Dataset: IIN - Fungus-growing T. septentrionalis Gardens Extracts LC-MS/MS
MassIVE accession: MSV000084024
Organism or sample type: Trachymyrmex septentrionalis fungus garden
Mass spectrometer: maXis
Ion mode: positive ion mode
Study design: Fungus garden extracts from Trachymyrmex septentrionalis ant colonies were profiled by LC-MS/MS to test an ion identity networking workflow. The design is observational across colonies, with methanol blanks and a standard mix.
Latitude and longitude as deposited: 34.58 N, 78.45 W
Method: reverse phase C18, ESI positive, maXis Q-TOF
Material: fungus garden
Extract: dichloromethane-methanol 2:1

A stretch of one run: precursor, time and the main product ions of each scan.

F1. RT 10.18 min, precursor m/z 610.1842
mz,Intensity
355.0692,9999
356.0712,2661
266.9961,2593
357.0664,2578
221.0825,2308
299.0600,2275
400.9866,1964
239.0931,1902
281.0515,1810
285.0096,1431
147.0642,1192
344.9751,1142
419.0008,1090
300.0645,1087
268.0042,1008
167.0568,842
415.0406,825
150.0417,665

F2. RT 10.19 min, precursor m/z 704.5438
mz,Intensity
304.1517,9999
322.1653,9911
350.1619,9555
462.2911,8022
704.5366,7626
434.2964,7343
286.1444,6269
190.1220,4084
245.1182,3864
276.1566,3332
574.4055,2715
388.2874,2389
435.2915,2197
351.1716,1858
177.0871,1814
175.1135,1755
479.2538,1681
161.0802,1564

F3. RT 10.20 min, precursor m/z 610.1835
mz,Intensity
355.0676,9999
221.0822,6327
239.0940,5527
356.0688,5165
285.0066,4143
299.0587,4143
281.0484,4133
357.0652,3054
400.9872,2988
149.0412,2168
241.0899,2030
300.0613,1909
401.9889,1844
267.9997,1670
282.0494,1670
344.9710,1577
415.0328,1568
147.0634,1494

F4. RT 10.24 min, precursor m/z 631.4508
mz,Intensity
563.4661,9999
564.4730,4218
629.4553,1794
622.0023,1639
449.2687,992
346.2728,923
170.0110,880
540.0204,880
267.0992,845
371.0240,837
204.9928,828
330.0002,803
424.0944,673
598.4155,673
175.1487,638
194.0214,638
144.9771,621
309.1480,612

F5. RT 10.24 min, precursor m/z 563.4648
mz,Intensity
563.4679,9999
561.3719,2885
561.2053,1961
560.5508,1811
98.9916,1546
282.2723,1472
501.9939,1472
257.0840,1415
367.0969,1283
554.1535,1245
515.3569,1170
527.4918,1132
175.0122,1056
308.1995,981
203.0233,962
297.1758,925
490.9669,698
560.4645,547

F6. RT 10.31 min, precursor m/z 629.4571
mz,Intensity
629.4563,9999
563.4723,1782
246.9413,600
149.0426,576
348.2030,576
586.9398,563
263.2307,544
357.0652,544
623.0362,520
355.0748,514
165.1167,507
287.2003,495
393.0379,495
627.5370,421
564.4754,402
276.2011,377
589.4360,359
622.0050,347

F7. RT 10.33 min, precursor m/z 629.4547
mz,Intensity
629.4568,9999
564.4783,1568
272.9947,1204
143.1276,1172
347.0111,1110
519.2207,1062
528.8500,1046
506.4583,1030
622.0458,1030
563.4544,1014
337.0154,935
281.0244,887
216.0243,824
300.0544,776
372.1145,697
553.2206,650
217.0043,634
559.4836,602

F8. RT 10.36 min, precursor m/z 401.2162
mz,Intensity
352.6778,9999
353.1872,4196
353.6699,3322
264.1020,2473
324.6525,1889
325.1456,1373
345.6619,1366
191.1464,1166
259.0711,1141
244.0778,1008
278.0859,916
147.1129,774
106.9262,732
262.0463,732
311.0283,633
313.1939,624
354.1730,616
362.0330,616

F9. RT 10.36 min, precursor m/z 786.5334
mz,Intensity
124.0861,9999
125.0817,3442
551.3286,2575
123.0905,2447
495.2712,1987
607.3995,1599
608.3937,1326
496.2687,1232
663.4650,1138
552.3357,979
123.1113,532
553.3286,515
122.0953,509
664.4634,509
609.3995,350
244.1183,324
784.1281,305
439.1917,256

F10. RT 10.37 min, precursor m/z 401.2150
mz,Intensity
352.6741,9999
353.6773,4118
353.1822,3921
354.1751,2243
354.6807,1709
115.9602,1510
339.9786,1457
326.1386,1362
264.1010,1237
117.9572,1226
345.1670,1069
135.0792,1048
325.1422,944
230.0554,881
278.0773,828
271.0935,818
280.0838,818
337.1646,818

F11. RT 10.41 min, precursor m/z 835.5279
mz,Intensity
173.0774,9999
832.5984,1135
299.0713,1029
140.9687,981
685.4583,826
831.5967,794
241.0920,770
503.0411,745
429.1044,689
753.3910,689
778.5692,689
433.1506,632
686.4363,632
560.2820,624
176.1179,600
756.3580,591
282.0446,575
833.5689,575

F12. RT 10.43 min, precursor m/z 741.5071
mz,Intensity
741.5113,9999
617.4028,1409
686.4355,1180
511.1707,1141
685.4540,1101
737.4847,883
395.9501,843
298.2766,774
370.2494,764
300.7881,724
343.2118,714
374.1505,704
687.4427,674
140.9713,665
372.1784,665
498.3029,655
681.2557,645
243.1452,625
